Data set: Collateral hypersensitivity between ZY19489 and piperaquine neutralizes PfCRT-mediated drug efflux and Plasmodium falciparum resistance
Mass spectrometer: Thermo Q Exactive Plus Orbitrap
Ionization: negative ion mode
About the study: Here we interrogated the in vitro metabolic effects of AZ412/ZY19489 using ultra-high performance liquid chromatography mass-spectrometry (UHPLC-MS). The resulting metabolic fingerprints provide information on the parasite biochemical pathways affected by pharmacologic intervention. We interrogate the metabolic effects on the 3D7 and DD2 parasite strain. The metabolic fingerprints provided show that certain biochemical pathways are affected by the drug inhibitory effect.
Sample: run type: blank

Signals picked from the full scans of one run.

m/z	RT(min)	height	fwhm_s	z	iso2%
568.507	18.17	1.0e5	5	1	-
517.423	18.17	1.0e5	6	1	-
541.423	18.17	9.7e4	5	-	-
459.292	18.17	7.9e4	8	-	-
285.255	18.17	4.9e4	6	-	-
567.476	18.17	4.8e4	6	-	-
462.284	18.17	4.7e4	8	-	-
320.237	18.17	4.5e4	6	-	-
461.287	18.17	4.3e4	6	-	-
339.182	18.18	3.1e5	6	1	-
443.387	18.18	2.3e5	7	1	-
404.301	18.18	1.5e5	7	1	-
399.203	18.18	1.4e5	6	1	-
388.292	18.18	1.4e5	7	1	-
254.177	18.18	1.3e5	12	1	-
319.138	18.18	1.1e5	6	-	-
344.282	18.18	1.1e5	8	-	-
482.207	18.18	1.0e5	8	-	-
352.248	18.18	8.6e4	9	-	-
330.266	18.18	8.0e4	8	-	-
527.408	18.18	7.7e4	8	1	-
624.450	18.18	7.6e4	5	-	-
403.304	18.18	7.2e4	8	-	-
318.142	18.18	6.8e4	5	-	-
320.158	18.18	6.6e4	5	-	-
529.423	18.18	6.2e4	9	-	-
526.460	18.18	6.2e4	5	-	-
512.416	18.18	5.2e4	5	-	-
531.439	18.18	4.4e4	6	-	-
404.228	18.19	2.1e5	6	1	-
591.510	18.19	1.4e5	5	1	-
584.539	18.19	1.3e5	5	1	-
257.188	18.19	1.3e5	10	1	-
321.154	18.19	1.3e5	6	-	-
542.455	18.19	1.1e5	6	1	-
543.439	18.19	9.5e4	5	-	-
432.220	18.19	5.5e4	6	-	-
417.281	18.19	5.1e4	6	-	-
399.287	18.19	5.0e4	8	-	-
527.444	18.20	2.7e5	5	1	-
347.169	18.20	2.6e5	8	-	-
485.361	18.20	1.2e5	5	1	-
514.460	18.20	1.1e5	5	1	-
653.560	18.20	1.0e5	5	1	-
403.232	18.20	9.9e4	6	-	-
499.449	18.20	6.1e4	6	-	-
414.298	18.20	5.9e4	9	-	-
456.298	18.20	4.7e4	4	-	-
528.439	18.20	4.4e4	7	-	-
431.224	18.20	4.4e4	6	-	-
458.314	18.20	4.3e4	5	-	-
347.205	18.21	2.8e5	6	1	25
289.213	18.21	2.8e5	8	1	-
299.271	18.21	2.7e5	9	1	-
485.325	18.21	1.8e5	5	1	-
541.387	18.21	9.6e4	4	1	-
541.351	18.21	9.4e4	5	1	-
278.154	18.21	8.9e4	6	-	-
255.125	18.21	5.4e4	6	-	-
327.194	18.21	5.1e4	33	-	-
508.413	18.22	1.1e5	6	1	-
318.193	18.22	1.0e5	8	-	-
466.293	18.23	2.6e5	5	1	-
471.345	18.23	2.0e5	5	1	-
466.330	18.23	1.6e5	5	1	-
497.434	18.23	1.5e5	9	1	-
553.460	18.23	5.2e4	6	-	-
268.193	18.24	2.0e5	8	1	-
447.299	18.24	1.3e5	5	1	-
383.256	18.24	9.0e4	8	-	-
398.178	18.24	8.7e4	6	-	-
342.172	18.24	6.3e4	7	-	-
341.176	18.24	5.3e4	7	-	-
430.186	18.24	4.4e4	6	-	-
565.460	18.25	1.8e5	6	1	-
264.138	18.25	1.3e5	6	-	-
259.122	18.25	8.7e4	5	-	-
279.209	18.25	6.1e4	22	-	-
399.174	18.26	8.5e4	6	-	-
338.271	18.26	8.1e4	10	-	-
388.272	18.26	4.8e4	6	-	-
355.261	18.27	1.3e5	10	-	-
284.269	18.27	9.5e4	17	-	-
316.170	18.28	1.0e5	5	-	-
313.186	18.28	7.7e4	6	-	-
314.271	18.28	6.5e4	10	-	-
329.171	18.28	5.6e4	5	-	-
297.183	18.29	9.7e4	10	-	-
477.178	18.29	4.3e4	4	-	-
316.214	18.30	2.3e5	10	1	-
279.144	18.31	6.5e4	4	-	-
533.395	18.31	6.4e4	10	-	-
404.170	18.32	2.0e5	9	-	-
526.424	18.32	5.6e4	5	-	-
301.186	18.32	4.3e4	10	-	-
439.319	18.33	2.2e5	8	1	-
468.309	18.33	2.1e5	5	1	-
403.173	18.33	2.1e5	8	-	-
298.944	18.33	2.0e5	4	-	-
457.329	18.33	1.8e5	6	1	-
566.455	18.33	1.4e5	7	1	-
439.283	18.33	9.2e4	9	1	-
256.229	18.33	7.6e4	9	-	-
332.175	18.34	2.8e5	9	-	-
469.293	18.34	2.1e5	6	1	-
511.413	18.34	1.8e5	7	-	-
386.256	18.34	1.6e5	8	1	-
400.272	18.34	1.5e5	5	-	-
499.304	18.34	1.4e5	8	1	-
539.335	18.34	1.3e5	6	1	-
309.152	18.34	9.7e4	13	-	-
454.328	18.34	8.4e4	4	-	-
452.315	18.34	7.0e4	8	-	-
288.163	18.34	6.3e4	9	-	-
465.298	18.34	5.1e4	8	-	-
525.356	18.35	4.1e5	8	1	-
473.325	18.35	1.7e5	12	1	-
485.342	18.35	1.6e5	6	1	-
609.323	18.35	1.5e5	6	-	-
567.308	18.35	1.5e5	5	1	38
484.340	18.35	1.3e5	8	-	-
497.325	18.35	1.1e5	7	1	-
527.372	18.35	7.3e4	8	1	-
513.283	18.35	7.1e4	4	-	-
449.305	18.35	7.0e4	6	-	-
415.211	18.35	6.0e4	9	-	-
510.356	18.35	6.0e4	7	-	-
578.419	18.35	5.5e4	6	-	-
499.340	18.35	5.0e4	10	-	-
580.435	18.35	4.6e4	28	-	-
479.314	18.35	4.5e4	6	-	-
512.335	18.35	4.5e4	7	-	-
554.383	18.35	4.4e4	18	-	-
552.367	18.35	4.4e4	18	-	-
610.319	18.36	3.5e5	6	-	-
611.315	18.36	3.5e5	6	1	-
284.151	18.36	2.5e5	7	1	-
540.367	18.36	2.1e5	6	1	-
524.372	18.36	1.6e5	12	1	-
511.340	18.36	1.5e5	7	1	-
566.312	18.36	1.4e5	5	-	-
366.141	18.36	1.3e5	13	-	-
413.310	18.36	1.2e5	6	-	-
724.416	18.36	9.9e4	6	1	-
481.293	18.36	6.4e4	7	-	-
508.340	18.36	5.6e4	6	-	-
471.328	18.36	5.5e4	8	-	-
453.036	18.36	5.5e4	5	-	-
552.403	18.36	5.3e4	6	-	-
498.356	18.36	5.3e4	7	-	-
761.619	18.36	5.1e4	4	-	-
581.324	18.36	4.6e4	3	-	-
326.071	18.36	4.5e4	5	-	-
471.309	18.37	3.9e5	6	1	-
359.166	18.37	3.7e5	8	1	-
330.178	18.37	3.1e5	14	-	-
262.122	18.37	1.3e5	7	-	-
537.356	18.37	1.1e5	9	1	31
374.178	18.37	1.1e5	8	-	-
482.361	18.37	1.0e5	7	1	-
358.170	18.37	9.8e4	6	-	-
400.235	18.37	9.8e4	10	-	-
261.171	18.37	8.1e4	8	-	-
553.351	18.37	7.9e4	6	-	-
436.320	18.37	7.5e4	7	-	-
459.308	18.37	6.3e4	18	-	-
284.104	18.37	6.1e4	9	-	-
543.367	18.37	5.8e4	10	-	-
436.221	18.37	5.8e4	8	-	-
582.451	18.37	5.5e4	8	-	-
495.309	18.37	5.0e4	8	-	-
625.331	18.37	4.9e4	6	-	-
453.558	18.37	4.9e4	5	-	-
527.335	18.37	4.7e4	8	-	-
446.075	18.37	4.6e4	9	-	-
322.134	18.38	2.5e5	13	1	-
493.330	18.38	1.0e5	18	1	-
483.309	18.38	7.2e4	10	-	-
415.194	18.38	6.2e4	11	-	-
324.123	18.38	5.6e4	8	-	-
513.356	18.38	5.5e4	21	-	-
624.335	18.38	5.0e4	7	-	-
387.324	18.38	4.3e4	12	-	-
452.267	18.39	3.3e5	5	-	-
470.325	18.39	2.5e5	7	-	-
485.325	18.39	2.2e5	6	1	-
451.320	18.39	2.1e5	5	1	84
526.388	18.39	1.9e5	8	1	-
441.299	18.39	6.8e4	19	-	-
402.176	18.39	5.9e4	9	-	-
521.325	18.39	5.3e4	11	-	-
434.304	18.40	4.1e5	7	1	-
495.346	18.40	2.4e5	8	1	-
529.350	18.40	1.2e5	8	1	-
538.351	18.40	8.6e4	7	1	-
541.351	18.40	7.8e4	12	1	-
373.182	18.40	7.6e4	9	-	-
416.190	18.40	6.9e4	10	1	38
252.125	18.40	6.3e4	13	-	-
334.167	18.40	6.1e4	10	-	-
